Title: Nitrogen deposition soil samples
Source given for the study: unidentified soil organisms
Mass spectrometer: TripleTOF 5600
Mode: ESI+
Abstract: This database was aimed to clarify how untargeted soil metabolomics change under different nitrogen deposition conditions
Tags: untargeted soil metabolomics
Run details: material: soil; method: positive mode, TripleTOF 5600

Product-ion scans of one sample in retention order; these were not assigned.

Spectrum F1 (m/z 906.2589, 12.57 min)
{"peaks": [[73.0484, 1], [147.0662, 3], [207.0318, 4], [221.0838, 11], [266.9993, 3], [281.0502, 12], [295.1019, 3], [341.0178, 18], [355.0690, 34], [369.1217, 2], [400.9847, 3], [415.0382, 3], [429.0888, 45], [475.0033, 1], [489.0559, 1], [503.1067, 3], [889.2103, 2], [906.2584, 100]]}

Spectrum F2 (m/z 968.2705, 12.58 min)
{"peaks": [[80.0516, 56], [105.0690, 6], [384.3275, 31], [386.3395, 19], [387.3282, 4], [387.3448, 4], [401.3498, 37], [402.3611, 8], [403.3657, 17], [404.3672, 11], [666.6070, 9], [667.6151, 100], [668.5970, 41], [668.6288, 37], [949.8575, 18], [950.8353, 11], [950.8969, 15], [968.2759, 17]]}

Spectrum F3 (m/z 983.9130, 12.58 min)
{"peaks": [[355.3039, 3], [384.3251, 20], [385.3298, 2], [386.3350, 2], [401.3520, 25], [663.5909, 1], [665.5958, 100], [666.6041, 5], [667.6104, 4], [668.6089, 2], [683.6038, 11], [683.6269, 3], [947.8563, 11], [965.8115, 2], [965.8513, 16], [965.8922, 9], [966.8339, 2], [966.8624, 4]]}

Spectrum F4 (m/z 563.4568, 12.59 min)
{"peaks": [[94.0669, 3], [97.0999, 7], [111.0437, 8], [129.0548, 11], [155.0724, 18], [173.0824, 19], [174.0850, 5], [276.2313, 62], [282.2845, 10], [318.2756, 27], [336.1161, 4], [345.1446, 7], [345.1630, 14], [346.1635, 14], [360.3277, 100], [381.2975, 11], [546.2635, 85]]}

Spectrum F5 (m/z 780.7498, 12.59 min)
{"peaks": [[100.1151, 4], [335.1172, 3], [364.3569, 8], [381.3822, 24], [395.1942, 6], [409.2032, 4], [591.5187, 4], [645.6235, 73], [645.6597, 15], [650.6057, 1], [663.6091, 6], [663.6285, 15], [663.6562, 14], [681.6526, 100], [681.6970, 5], [696.2753, 3], [723.6004, 32], [780.7604, 2]]}

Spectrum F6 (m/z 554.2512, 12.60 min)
{"peaks": [[80.0509, 100], [105.0711, 4], [107.9668, 8], [133.0644, 23], [145.0641, 10], [163.0721, 46], [164.0798, 36], [171.0762, 16], [207.0326, 12], [223.0636, 12], [355.0724, 23], [469.2407, 26], [537.2791, 9]]}

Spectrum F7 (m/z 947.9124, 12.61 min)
{"peaks": [[100.1129, 1], [364.3733, 7], [381.3584, 7], [381.3925, 8], [383.3870, 5], [645.6256, 91], [647.5900, 9], [647.6168, 23], [647.6548, 100], [647.6824, 6], [663.6400, 5], [663.6698, 9], [929.9573, 7]]}

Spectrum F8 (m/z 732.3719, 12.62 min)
{"peaks": [[384.3288, 42], [385.3342, 10], [386.3334, 16], [387.3417, 15], [388.3444, 17], [401.3494, 34], [402.3579, 12], [403.3577, 10], [665.5981, 100], [668.6143, 25], [669.6182, 87], [679.5939, 11], [683.5944, 12], [683.6192, 11], [686.6169, 8], [687.6292, 34], [697.6336, 8], [701.6159, 57]]}

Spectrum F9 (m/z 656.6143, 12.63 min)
{"peaks": [[264.2661, 17], [264.2794, 11], [265.2553, 19], [282.2779, 28], [300.2909, 11], [300.3056, 3], [337.2732, 11], [383.3093, 12], [620.5714, 11], [620.5961, 4], [638.5566, 12], [638.5972, 100], [638.6271, 14], [656.6130, 57]]}

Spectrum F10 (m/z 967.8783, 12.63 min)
{"peaks": [[355.3042, 1], [384.3266, 7], [386.3399, 16], [401.3547, 13], [403.3689, 12], [665.5812, 1], [667.6117, 100], [668.5916, 1], [668.6143, 2], [949.8698, 17], [950.8525, 2], [967.8805, 74]]}

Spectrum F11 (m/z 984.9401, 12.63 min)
{"peaks": [[384.3256, 13], [386.3358, 19], [401.3495, 15], [402.3584, 3], [403.3690, 10], [665.5948, 12], [666.5968, 16], [667.6127, 100], [683.6124, 1], [684.6068, 2], [949.8624, 17], [966.8586, 4], [967.8741, 99], [968.8750, 1]]}

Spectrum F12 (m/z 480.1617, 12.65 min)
{"peaks": [[60.0818, 2], [107.0515, 5], [145.0649, 8], [147.0750, 5], [181.0846, 12], [207.0343, 22], [281.0490, 17], [395.1501, 17], [395.1823, 100], [395.2053, 4], [435.3794, 18]]}

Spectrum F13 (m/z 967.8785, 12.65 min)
{"peaks": [[384.3250, 14], [386.3415, 16], [401.3537, 15], [403.3696, 15], [665.5986, 2], [667.6111, 100], [668.6114, 1], [949.8693, 17], [967.8780, 75]]}

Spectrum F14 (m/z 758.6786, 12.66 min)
{"peaks": [[74.0955, 37], [102.1266, 15], [281.0522, 25], [282.0516, 13], [341.0198, 23], [384.3367, 20], [401.3598, 30], [430.0704, 16], [663.6015, 13], [665.6005, 32], [667.6038, 100], [667.6269, 45], [678.6143, 13], [685.6177, 20], [685.6584, 20], [690.5769, 13], [695.6314, 17], [695.6647, 20]]}

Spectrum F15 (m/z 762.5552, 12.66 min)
{"peaks": [[373.1797, 6], [384.3245, 6], [385.3270, 27], [386.3413, 4], [401.3528, 13], [402.3601, 12], [403.3567, 12], [663.6143, 4], [665.6443, 7], [666.5983, 15], [667.6042, 100], [685.6105, 4], [703.6013, 17], [703.6252, 32], [704.6317, 4], [717.6016, 7], [745.3782, 16], [762.5602, 13]]}

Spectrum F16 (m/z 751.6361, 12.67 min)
{"peaks": [[751.4537, 13], [751.5073, 25], [751.6285, 100], [751.7081, 7]]}

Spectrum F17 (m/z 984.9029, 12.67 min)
{"peaks": [[355.3013, 2], [384.3236, 12], [385.3251, 1], [386.3421, 13], [401.3507, 16], [402.3563, 2], [403.3666, 13], [665.5948, 11], [666.6011, 19], [667.6127, 100], [668.6261, 2], [683.5966, 1], [939.8465, 1], [949.8528, 19], [966.8348, 1], [966.8699, 4], [967.8797, 95], [968.9188, 2]]}

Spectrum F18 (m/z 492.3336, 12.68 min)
{"peaks": [[91.0560, 12], [105.0707, 43], [107.0504, 45], [121.0647, 20], [133.0653, 52], [145.0644, 36], [147.0798, 11], [159.0809, 17], [163.0746, 100], [171.0791, 15], [177.0902, 17], [189.0931, 14], [207.1009, 12], [221.0990, 16], [295.1308, 12], [325.1440, 23], [339.1566, 11], [457.2008, 16]]}

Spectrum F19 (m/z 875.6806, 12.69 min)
{"peaks": [[116.9689, 4], [195.0293, 7], [195.0400, 7], [381.3769, 3], [381.3911, 8], [645.6364, 80], [663.6415, 25], [663.6677, 11], [681.6402, 100], [875.6872, 5]]}

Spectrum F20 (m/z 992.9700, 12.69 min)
{"peaks": [[364.3432, 4], [381.3868, 14], [383.3990, 10], [645.5928, 5], [645.6267, 16], [647.6404, 87], [929.8632, 2], [929.8986, 3], [947.8837, 76], [947.9155, 100]]}

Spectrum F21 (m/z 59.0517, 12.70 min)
{"peaks": [[41.0408, 4], [42.0126, 12], [43.0214, 100], [53.0079, 2], [59.0512, 15]]}

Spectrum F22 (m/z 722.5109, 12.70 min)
{"peaks": [[89.0606, 11], [133.0858, 15], [550.5050, 9], [550.5282, 18], [551.3188, 4], [607.3729, 7], [645.6169, 27], [645.6447, 24], [649.6597, 10], [663.6225, 12], [663.6429, 15], [677.6853, 15], [678.4797, 5], [679.4661, 5], [687.6012, 28], [704.6839, 5], [705.4621, 36], [722.5197, 100]]}

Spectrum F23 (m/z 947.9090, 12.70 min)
{"peaks": [[364.3564, 2], [366.3665, 1], [381.3837, 5], [383.3999, 5], [645.6426, 1], [647.6445, 74], [665.6580, 1], [929.8908, 14], [944.9249, 2], [947.9084, 100]]}

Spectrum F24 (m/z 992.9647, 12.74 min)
{"peaks": [[364.3570, 1], [381.3874, 3], [383.3963, 3], [645.5736, 1], [645.6376, 1], [647.6428, 51], [929.8889, 7], [947.9054, 100], [948.9186, 2], [992.9775, 2]]}

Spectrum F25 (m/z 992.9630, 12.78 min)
{"peaks": [[100.1119, 1], [381.3870, 3], [383.3916, 2], [551.3186, 1], [621.4417, 4], [645.6082, 3], [647.6422, 62], [648.6551, 3], [663.4501, 2], [724.6105, 1], [725.5993, 1], [929.8994, 16], [933.8983, 4], [947.9113, 100], [947.9782, 5], [948.8825, 1], [948.9142, 2], [992.9559, 5]]}

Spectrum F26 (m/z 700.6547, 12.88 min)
{"peaks": [[105.0709, 2], [117.0698, 1], [282.2779, 2], [355.3009, 4], [358.3130, 1], [367.3018, 1], [384.3257, 40], [385.3265, 1], [386.3416, 3], [400.3595, 1], [401.3521, 29], [403.3631, 1], [641.5908, 2], [664.5979, 2], [664.6221, 2], [665.5960, 100], [682.6238, 10], [683.6053, 26]]}

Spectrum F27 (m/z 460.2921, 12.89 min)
{"peaks": [[60.0825, 6], [74.1003, 2], [80.0511, 3], [88.0769, 3], [89.0613, 3], [94.0655, 7], [119.0858, 4], [133.0848, 2], [136.1094, 4], [178.1583, 2], [209.1202, 2], [213.0993, 16], [255.1482, 26], [297.1941, 44], [339.2438, 40], [381.2891, 100], [443.3461, 2], [460.2909, 9]]}

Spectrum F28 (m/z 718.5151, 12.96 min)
{"peaks": [[105.0705, 1], [117.0695, 1], [131.0862, 2], [355.2992, 5], [367.2993, 2], [384.3254, 41], [401.3515, 33], [665.5950, 100], [683.6030, 22], [701.6160, 47]]}

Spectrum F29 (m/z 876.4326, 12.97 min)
{"peaks": [[195.0359, 31], [214.2530, 7], [353.1307, 7], [381.3903, 12], [577.5235, 8], [645.6224, 26], [646.6311, 75], [663.6480, 14], [664.6343, 53], [681.6252, 6], [681.6523, 28], [682.6448, 100], [682.6822, 23], [723.5676, 6], [723.6050, 43], [799.3145, 6], [841.4659, 7], [876.4290, 71]]}

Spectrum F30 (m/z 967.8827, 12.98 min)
{"peaks": [[355.3000, 2], [355.3146, 1], [367.2997, 3], [384.3281, 25], [386.3420, 3], [401.3520, 28], [403.3711, 2], [665.5930, 100], [665.6671, 2], [666.5970, 1], [667.6080, 17], [683.5773, 4], [683.6121, 10], [949.8503, 21], [949.8984, 7], [950.8903, 1], [967.8774, 90]]}
